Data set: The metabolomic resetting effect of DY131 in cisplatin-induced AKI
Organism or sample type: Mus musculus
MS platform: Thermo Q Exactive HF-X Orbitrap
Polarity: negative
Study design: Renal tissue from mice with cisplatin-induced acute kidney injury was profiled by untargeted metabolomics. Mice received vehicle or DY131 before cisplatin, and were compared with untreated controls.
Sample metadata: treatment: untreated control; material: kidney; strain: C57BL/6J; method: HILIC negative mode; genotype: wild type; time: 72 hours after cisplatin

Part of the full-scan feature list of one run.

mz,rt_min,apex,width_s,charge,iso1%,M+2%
192.065,3.46,2.3e7,5,1,10,-
188.034,3.46,2.5e6,5,1,10,-
144.044,3.46,1.5e6,5,1,11,-
894.631,3.46,3.1e5,4,1,59,-
74.023,3.46,2.7e5,5,-,-,-
109.051,3.47,2.7e5,31,-,-,-
761.581,3.49,7.4e6,4,1,45,11
759.566,3.49,3.8e6,4,1,44,-
170.081,3.49,1.4e6,4,-,-,-
687.543,3.49,6.2e5,5,1,37,-
800.590,3.49,3.4e5,5,1,41,-
685.529,3.49,3.0e5,4,1,59,-
139.983,3.52,8.2e6,5,-,-,-
141.979,3.52,7.3e5,5,-,-,-
129.018,3.52,7.1e5,5,-,-,-
181.050,3.52,5.0e5,5,-,-,-
626.346,3.53,1.2e6,4,1,32,-
602.347,3.55,9.0e5,4,1,37,-
178.050,3.56,4.8e7,4,1,9,-
223.081,3.56,1.7e6,5,-,-,-
183.081,3.56,7.3e5,5,-,-,-
184.097,3.56,6.3e5,4,-,-,-
163.060,3.56,4.0e5,5,-,-,-
357.109,3.56,3.5e5,4,-,-,-
869.554,3.56,2.8e5,5,-,-,-
909.550,3.58,3.7e6,4,1,58,21
273.007,3.58,4.5e5,5,-,-,-
843.538,3.58,3.4e5,5,-,-,-
885.551,3.59,9.8e6,4,1,49,18
883.532,3.59,1.2e6,4,1,46,-
172.097,3.59,9.9e5,5,-,-,-
216.124,3.59,7.6e5,3,-,-,-
254.139,3.59,4.3e5,4,-,-,-
881.519,3.61,2.3e6,4,1,50,-
857.517,3.61,2.0e6,4,1,53,23
578.344,3.61,9.9e5,5,1,30,-
117.055,3.61,6.9e5,5,-,-,-
115.039,3.61,5.4e5,6,-,-,-
224.165,3.61,3.0e5,25,-,-,-
500.277,3.62,1.9e6,5,1,28,-
524.279,3.62,1.4e6,5,1,29,-
810.530,3.64,4.4e6,5,1,47,15
834.528,3.64,1.4e6,5,1,54,25
861.550,3.64,4.2e5,4,-,-,-
186.076,3.64,3.3e5,5,-,-,-
158.081,3.65,1.4e7,5,1,7,-
806.496,3.65,8.0e5,5,1,47,-
231.077,3.65,6.2e5,4,-,-,-
808.510,3.65,4.6e5,6,-,-,-
436.283,3.65,4.5e5,4,1,22,-
582.378,3.67,6.5e6,5,1,29,6
190.053,3.67,2.3e6,4,1,8,-
508.340,3.67,1.5e6,5,1,26,-
782.495,3.67,1.1e6,7,1,57,17
268.154,3.67,6.1e5,4,-,-,-
833.519,3.67,3.0e5,6,-,-,-
101.023,3.69,3.2e6,34,1,5,-
580.361,3.69,1.0e6,5,1,29,-
506.325,3.69,2.7e5,5,-,-,-
578.345,3.70,8.2e5,5,1,37,-
242.139,3.70,2.7e5,4,-,-,-
156.066,3.72,1.4e7,4,1,7,-
554.345,3.72,1.3e7,5,1,29,6
255.232,3.72,4.9e5,26,1,17,-
786.528,3.72,3.6e5,6,1,42,-
480.310,3.73,4.7e6,5,1,25,4
524.278,3.73,8.3e5,5,-,-,-
138.055,3.73,4.1e5,4,-,-,-
146.027,3.73,3.4e5,5,-,-,-
243.135,3.73,2.7e5,4,-,-,-
500.277,3.75,1.2e6,4,-,-,-
478.293,3.78,1.4e6,5,1,29,-
540.367,3.78,1.1e6,4,1,32,-
466.330,3.78,3.4e5,4,-,-,-
162.022,3.79,3.5e6,5,1,6,5
452.278,3.82,1.7e6,5,1,22,-
210.016,3.90,3.5e5,7,-,-,-
322.949,3.91,4.4e7,5,1,9,94
151.025,3.91,1.6e7,5,1,5,-
326.943,3.91,1.3e7,5,1,9,11
286.972,3.91,9.1e6,5,-,-,-
288.969,3.91,5.5e6,5,-,-,-
648.902,3.91,4.9e6,4,1,20,78
144.065,3.91,3.6e6,4,1,6,6
646.905,3.91,2.9e6,4,-,-,-
652.899,3.91,1.8e6,4,-,-,-
290.966,3.91,1.0e6,4,-,-,-
113.023,3.91,8.6e5,5,-,-,-
175.024,3.91,5.9e5,4,-,-,-
474.981,3.91,3.3e5,4,-,-,-
476.979,3.91,3.2e5,4,-,-,-
591.031,3.93,1.7e6,3,1,18,103
190.050,3.93,1.2e6,5,-,-,-
387.941,3.93,7.4e5,5,-,-,-
385.945,3.93,7.1e5,5,-,-,-
595.023,3.93,5.0e5,3,-,-,-
267.073,3.94,1.7e8,5,1,11,1
535.154,3.94,8.8e6,5,1,22,-
135.030,3.94,5.7e6,5,-,-,-
803.235,3.94,8.9e5,4,1,35,-
303.049,3.94,7.3e5,4,-,-,-
231.991,3.94,5.0e5,5,-,-,-
330.069,3.96,1.3e6,4,-,-,-
283.081,3.97,1.4e6,3,-,-,-
142.050,3.97,8.5e5,3,-,-,-
357.105,3.99,9.5e5,4,-,-,-
89.255,4.00,4.2e5,6,-,-,-
92.033,4.00,3.7e5,5,-,-,-
89.023,4.02,2.2e8,5,1,4,1
187.041,4.02,3.9e6,5,1,7,-
186.044,4.02,1.1e6,5,-,-,-
87.007,4.02,9.0e5,5,-,-,-
179.055,4.02,8.1e5,5,-,-,-
221.012,4.02,6.2e5,5,-,-,-
201.037,4.02,3.0e5,5,-,-,-
307.034,4.02,2.7e5,5,-,-,-
151.060,4.07,1.4e6,4,-,-,-
103.039,4.11,2.7e6,4,-,-,-
145.049,4.13,3.2e5,4,-,-,-
100.021,4.14,1.0e6,10,-,-,-
144.011,4.14,5.7e5,10,-,-,-
189.040,4.16,5.4e5,3,-,-,-
151.060,4.17,1.6e6,5,-,-,-
150.041,4.19,8.7e5,5,-,-,-
175.983,4.20,6.3e5,46,-,-,-
296.073,4.20,6.2e5,6,1,8,-
103.039,4.22,1.2e6,5,-,-,-
261.007,4.25,4.5e5,4,-,-,-
132.011,4.27,2.1e6,12,-,-,-
230.996,4.28,7.5e5,4,-,-,-
544.266,4.36,4.8e5,6,1,27,-
286.003,4.39,8.1e5,4,1,11,-
243.062,4.39,5.0e5,4,-,-,-
643.287,4.39,2.7e5,4,1,35,10
619.288,4.41,7.0e5,6,1,32,-
114.935,4.44,4.7e5,48,-,-,-
524.298,4.47,3.8e5,5,1,30,-
130.050,4.52,8.3e5,5,-,-,-
341.083,4.53,5.6e5,8,1,11,-
599.319,4.55,1.0e6,4,1,31,-
283.077,4.58,3.0e5,7,-,-,-
164.070,4.74,6.2e6,7,1,10,-
152.995,4.75,1.4e7,5,1,3,-
282.084,4.77,7.5e6,4,1,10,-
203.082,4.77,1.2e6,5,1,12,-
286.003,4.77,1.0e6,5,1,10,-
436.087,4.77,4.9e5,3,-,-,-
150.041,4.77,3.1e5,5,-,-,-
123.901,4.77,2.8e5,49,-,-,-
130.086,4.82,2.4e7,5,1,6,-
133.105,4.82,1.7e6,5,-,-,-
364.281,4.82,6.5e5,4,-,-,-
293.208,4.83,1.3e6,4,1,14,-
222.134,4.85,1.5e7,5,1,10,-
224.165,4.86,5.0e5,8,1,14,-
176.092,4.89,1.3e6,4,-,-,-
152.995,4.91,5.3e6,4,1,3,-
218.102,4.91,1.4e6,5,1,10,-
175.983,4.91,5.1e5,7,-,-,-
304.097,4.94,2.7e5,5,-,-,-
182.031,4.97,2.9e5,7,-,-,-
201.024,5.08,5.1e5,45,-,-,-
116.034,5.09,4.2e5,10,-,-,-
135.970,5.14,5.0e5,21,-,-,-
148.043,5.15,2.6e6,6,-,-,-
181.071,5.17,2.0e7,5,1,7,1
244.066,5.17,1.6e6,5,-,-,-
219.044,5.17,7.3e5,5,-,-,-
371.136,5.17,4.8e5,5,1,14,-
241.092,5.17,3.0e5,5,-,-,-
369.121,5.21,2.8e5,6,-,-,-
185.021,5.23,1.1e7,5,1,5,1
215.032,5.23,2.3e6,5,-,-,-
242.051,5.23,1.5e6,5,-,-,-
128.034,5.23,7.1e5,5,-,-,-
365.085,5.23,4.6e5,5,-,-,-
367.104,5.23,3.5e5,6,-,-,-
124.006,5.29,2.2e8,4,1,2,5
249.022,5.29,1.1e7,4,-,-,-
79.956,5.29,3.5e6,4,-,-,-
499.051,5.29,1.2e6,4,1,8,-
251.017,5.29,9.8e5,4,-,-,-
123.626,5.29,5.7e5,4,-,-,-
624.065,5.29,4.0e5,4,-,-,-
749.080,5.29,3.7e5,4,-,-,-
106.980,5.29,3.0e5,4,-,-,-
874.093,5.29,2.9e5,4,-,-,-
304.070,5.31,1.0e6,7,-,-,-
404.192,5.33,1.3e6,4,-,-,-
146.045,5.33,6.9e5,5,-,-,-
271.004,5.35,3.1e5,9,-,-,-
128.034,5.37,6.9e7,5,1,5,-
308.098,5.38,5.8e6,5,1,12,2
116.070,5.40,7.1e6,6,1,5,-
179.055,5.40,5.3e6,8,-,-,-
119.034,5.40,2.7e6,435,-,-,-
113.023,5.40,2.3e6,8,-,-,-
239.077,5.40,2.0e6,8,1,9,-
161.045,5.40,8.6e5,8,-,-,-
367.104,5.40,4.4e5,8,1,20,-
